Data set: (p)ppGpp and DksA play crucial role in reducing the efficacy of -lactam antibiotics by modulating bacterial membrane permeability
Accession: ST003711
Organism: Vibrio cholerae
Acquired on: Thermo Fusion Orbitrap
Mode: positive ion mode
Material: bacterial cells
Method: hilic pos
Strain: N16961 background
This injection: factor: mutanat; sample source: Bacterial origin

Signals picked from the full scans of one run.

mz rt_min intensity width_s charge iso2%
546.653 19.86 6.2e3 59 - -
169.076 19.86 6.2e3 12 - -
284.779 19.86 5.2e3 30 - -
223.217 19.89 1.4e4 14 - -
372.746 19.89 7.3e3 66 - -
721.507 19.92 6.8e4 23 1 -
242.795 19.92 2.7e4 128 - -
288.290 19.92 2.7e4 25 1 -
237.233 19.92 2.1e4 11 - -
209.201 19.92 1.4e4 12 - -
708.511 19.92 8.2e3 18 - -
344.266 19.92 7.2e3 83 - -
195.186 19.95 7.2e4 12 1 -
701.410 19.95 2.8e4 23 1 -
398.673 19.95 1.1e4 121 - -
611.185 19.95 8.5e3 51 - -
146.165 19.95 7.6e3 90 - -
115.087 19.95 6.4e3 69 - -
484.653 19.95 6.1e3 78 - -
306.740 19.95 5.6e3 25 - -
112.076 19.95 5.4e3 27 - -
515.413 19.98 4.5e4 20 1 -
139.123 19.98 3.1e4 28 - -
167.154 19.98 1.8e4 25 - -
302.751 19.98 1.6e4 106 - -
300.753 19.98 1.4e4 103 - -
537.395 19.98 1.2e4 18 - -
96.928 19.98 1.1e4 92 - -
368.722 19.98 8.1e3 69 - -
378.681 19.98 7.4e3 83 - -
408.723 19.98 6.8e3 69 - -
450.721 19.98 6.1e3 39 - -
573.466 20.01 1.9e4 21 1 -
153.139 20.01 1.9e4 23 - -
560.471 20.01 1.2e4 20 - -
380.707 20.01 7.4e3 67 - -
169.037 20.01 7.1e3 83 - -
274.274 20.04 2.1e4 16 - -
723.513 20.04 8.7e3 20 - -
474.603 20.04 7.5e3 87 - -
276.832 20.04 7.0e3 46 - -
400.671 20.07 1.5e4 90 - -
600.520 20.07 9.6e3 21 - -
386.694 20.09 8.2e3 73 - -
292.793 20.09 5.8e3 43 - -
202.180 20.12 2.7e4 51 - -
226.821 20.12 1.7e4 103 - -
410.720 20.12 5.7e3 57 - -
684.203 20.15 2.7e4 37 1 33
144.138 20.15 1.4e4 62 - -
392.658 20.15 1.0e4 101 - -
758.222 20.18 2.5e4 41 1 49
324.740 20.18 1.7e4 126 - -
364.733 20.18 7.8e3 112 - -
94.930 20.21 5.4e4 224 - -
221.111 20.21 2.4e4 12 - -
163.123 20.21 1.6e4 18 - -
487.219 20.21 9.2e3 55 - -
97.076 20.21 5.6e3 16 - -
612.182 20.21 5.5e3 39 - -
649.481 20.21 5.3e3 11 - -
382.699 20.24 1.3e4 89 - -
374.686 20.24 9.4e3 98 - -
412.321 20.24 7.0e3 9 - -
476.601 20.24 6.0e3 48 - -
376.684 20.27 1.3e4 105 - -
168.862 20.27 1.2e4 83 - -
304.300 20.27 1.2e4 28 - -
402.668 20.27 1.0e4 83 - -
450.616 20.27 5.8e3 98 - -
328.736 20.27 5.7e3 80 - -
628.551 20.30 9.6e3 37 - -
366.731 20.30 6.7e3 78 - -
352.762 20.30 6.2e3 67 - -
677.512 20.30 5.7e3 37 - -
384.696 20.33 1.4e4 90 - -
326.738 20.33 1.4e4 117 - -
832.240 20.33 1.1e4 32 1 -
656.583 20.33 1.1e4 32 1 -
244.264 20.33 7.7e3 23 - -
584.609 20.33 5.4e3 60 - -
520.630 20.33 5.3e3 27 - -
152.888 20.36 7.7e3 32 - -
203.081 20.36 7.5e3 64 - -
269.814 20.36 5.6e3 82 - -
230.248 20.36 5.2e3 16 - -
178.873 20.39 3.5e4 211 - -
258.279 20.39 2.2e4 12 - -
304.748 20.39 9.0e3 98 - -
458.629 20.39 8.8e3 78 - -
283.225 20.39 6.7e3 69 - -
219.174 20.39 6.1e3 25 - -
560.583 20.39 5.6e3 18 - -
112.076 20.39 5.4e3 64 - -
426.694 20.42 7.7e3 76 - -
424.697 20.42 6.5e3 89 - -
101.096 20.42 5.3e3 25 - -
318.725 20.45 2.2e4 110 - -
558.585 20.45 6.5e3 51 - -
684.614 20.48 7.7e3 41 - -
834.239 20.48 7.4e3 41 - -
510.580 20.48 6.2e3 23 - -
137.046 20.48 5.8e3 50 - -
249.196 20.51 8.2e3 16 - -
268.238 20.54 1.3e4 16 - -
532.562 20.54 5.9e3 76 - -
906.259 20.54 5.5e3 25 1 -
227.212 20.57 7.1e3 16 - -
394.655 20.57 5.6e3 55 - -
334.112 20.60 2.0e4 12 - -
316.727 20.63 2.2e4 106 - -
244.792 20.63 1.9e4 115 - -
247.181 20.63 1.8e4 16 - -
254.223 20.66 2.5e4 18 1 -
228.818 20.66 1.2e4 112 - -
360.709 20.69 6.3e3 90 - -
381.217 20.69 5.5e3 11 - -
116.071 20.69 5.4e3 20 - -
213.196 20.72 1.6e4 14 - -
460.626 20.72 6.8e3 96 - -
534.559 20.72 6.4e3 57 - -
240.207 20.75 2.6e4 14 - -
209.201 20.75 6.4e3 20 - -
390.660 20.77 7.9e3 101 - -
157.170 20.77 5.5e3 11 - -
101.096 20.77 5.3e3 39 - -
320.722 20.83 1.0e4 106 - -
292.793 20.83 5.4e3 16 - -
130.159 20.86 7.1e4 34 1 -
286.238 20.86 5.6e3 48 - -
226.191 20.89 4.7e4 28 1 -
198.160 20.89 5.9e3 73 - -
206.154 20.92 7.8e3 39 - -
200.184 20.92 6.4e3 78 - -
167.154 20.92 6.2e3 34 - -
185.165 20.95 2.3e4 30 - -
182.190 20.95 1.4e4 16 - -
553.560 20.98 7.7e3 149 - -
314.799 21.01 7.7e3 163 - -
240.866 21.01 7.4e3 53 - -
212.118 21.01 7.1e3 32 - -
448.687 21.01 5.4e3 41 - -
357.240 21.04 6.3e3 18 - -
133.086 21.04 6.1e3 39 - -
557.554 21.04 5.4e3 20 - -
212.176 21.07 1.9e4 50 - -
606.465 21.07 6.3e3 35 - -
712.346 21.13 6.1e3 55 - -
659.440 21.13 6.0e3 85 - -
155.154 21.16 9.7e3 27 - -
464.661 21.16 5.5e3 110 - -
631.487 21.19 6.5e3 30 - -
226.159 21.19 6.0e3 35 - -
567.537 21.19 5.8e3 50 - -
111.055 21.19 5.3e3 41 - -
192.175 21.22 7.5e3 48 - -
116.071 21.22 6.0e3 34 - -
770.304 21.22 5.2e3 55 - -
719.396 21.25 7.2e3 124 - -
157.134 21.25 5.4e3 34 - -
663.435 21.28 6.5e3 124 - -
351.330 21.28 5.5e3 44 - -
192.138 21.31 1.5e4 43 - -
473.265 21.34 3.0e4 14 1 -
131.118 21.34 5.8e3 105 - -
721.393 21.37 6.9e3 122 - -
246.160 21.37 6.4e3 30 - -
524.543 21.37 5.9e3 23 - -
686.201 21.37 5.3e3 16 - -
191.118 21.40 5.2e3 34 - -
629.490 21.42 6.8e3 87 - -
674.406 21.42 6.2e3 59 - -
388.731 21.42 5.7e3 71 - -
108.081 21.42 5.6e3 16 - -
680.398 21.45 5.4e3 39 - -
390.729 21.48 6.6e3 53 - -
276.253 21.51 7.3e3 142 - -
627.492 21.51 6.1e3 46 - -
752.333 21.51 6.1e3 44 - -
735.370 21.51 5.7e3 73 - -
538.163 21.51 5.6e3 18 - -
178.123 21.54 3.2e4 60 - -
394.347 21.54 5.7e3 51 - -
368.241 21.57 8.0e3 98 - -
737.367 21.57 5.3e3 34 - -
329.765 21.60 6.2e3 96 - -
86.060 21.60 5.6e3 27 - -
974.130 21.63 6.1e3 44 - -
557.554 21.63 5.3e3 28 - -
226.180 21.66 5.8e3 20 - -
329.173 21.66 5.7e3 67 - -
583.510 21.66 5.2e3 51 - -
865.564 21.69 5.4e3 16 - -
382.670 21.72 5.9e3 119 - -
143.118 21.75 6.2e4 126 1 -
101.107 21.78 7.5e3 106 - -
372.319 21.81 5.4e3 50 - -
197.873 21.84 7.0e3 85 - -
567.536 21.87 6.5e3 59 - -
407.692 21.87 6.3e3 51 - -
703.422 21.87 5.4e3 60 - -
954.238 21.87 5.3e3 14 - -
178.134 21.90 1.3e4 25 - -
920.364 21.90 5.4e3 28 - -
190.823 21.93 6.7e3 46 - -
612.182 21.96 6.1e3 23 - -
184.144 21.99 4.1e4 129 1 -
826.664 22.02 6.4e3 35 - -
131.082 22.05 6.0e3 44 - -
390.729 22.05 5.6e3 27 - -
966.217 22.10 5.6e3 57 - -
912.378 22.10 5.3e3 59 - -
933.308 22.13 5.8e3 48 - -
257.248 22.13 5.7e3 28 - -
932.272 22.16 5.6e3 35 - -
128.143 22.19 1.8e4 35 - -
766.310 22.19 6.3e3 74 - -
117.139 22.22 5.6e3 44 - -
263.249 22.25 5.7e3 14 - -
112.076 22.25 5.4e3 82 - -
473.265 22.28 6.5e4 14 1 -
453.168 22.37 4.8e4 14 - -
200.184 22.40 5.3e3 32 - -
706.354 22.46 5.7e3 41 - -
897.438 22.46 5.4e3 18 - -
978.125 22.49 5.4e3 37 - -
973.169 22.61 6.0e3 18 - -
936.266 22.67 5.7e3 11 - -
251.981 22.73 5.8e3 12 - -
